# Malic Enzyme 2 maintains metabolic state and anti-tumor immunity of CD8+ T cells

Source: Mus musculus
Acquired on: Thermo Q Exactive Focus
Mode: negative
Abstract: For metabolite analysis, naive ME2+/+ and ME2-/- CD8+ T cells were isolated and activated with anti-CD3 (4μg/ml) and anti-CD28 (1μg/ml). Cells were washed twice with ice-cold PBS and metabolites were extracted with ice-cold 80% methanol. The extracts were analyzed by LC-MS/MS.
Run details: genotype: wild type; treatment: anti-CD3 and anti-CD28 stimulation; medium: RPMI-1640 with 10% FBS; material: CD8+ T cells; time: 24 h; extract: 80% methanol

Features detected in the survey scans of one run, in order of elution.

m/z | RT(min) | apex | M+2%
328.485 | 7.50 | 1.2e6 | -
409.987 | 7.50 | 1.0e6 | -
460.993 | 7.50 | 6.8e5 | -
500.323 | 7.50 | 6.0e5 | -
800.010 | 7.50 | 2.7e5 | -
554.658 | 7.50 | 2.5e5 | -
851.757 | 7.50 | 1.9e5 | -
464.469 | 7.50 | 1.9e5 | -
694.987 | 7.50 | 1.3e5 | -
114.936 | 7.52 | 2.2e6 | -
123.902 | 7.52 | 1.2e6 | -
116.935 | 7.52 | 9.9e5 | -
132.868 | 7.52 | 6.8e5 | -
125.899 | 7.52 | 3.6e5 | -
331.961 | 7.52 | 2.3e5 | -
544.492 | 7.52 | 2.2e5 | -
978.684 | 7.52 | 1.4e5 | -
489.492 | 7.53 | 6.8e5 | -
125.900 | 7.53 | 5.1e5 | -
410.985 | 7.53 | 4.9e5 | -
765.340 | 7.53 | 4.6e5 | -
134.865 | 7.53 | 3.9e5 | -
501.309 | 7.53 | 2.1e5 | -
870.681 | 7.53 | 1.9e5 | -
979.350 | 7.53 | 1.9e5 | -
608.327 | 7.53 | 1.8e5 | -
906.259 | 7.53 | 1.4e5 | -
250.977 | 7.55 | 6.3e5 | -
838.752 | 7.55 | 3.4e5 | -
735.523 | 7.55 | 2.5e5 | -
737.539 | 7.55 | 1.5e5 | -
880.757 | 7.55 | 1.4e5 | -
461.992 | 7.56 | 6.4e5 | -
127.898 | 7.56 | 1.9e5 | -
866.506 | 7.56 | 1.3e5 | -
516.992 | 7.58 | 4.3e5 | -
623.997 | 7.58 | 4.2e5 | -
871.346 | 7.58 | 3.0e5 | -
659.333 | 7.58 | 2.4e5 | -
839.658 | 7.58 | 1.9e5 | -
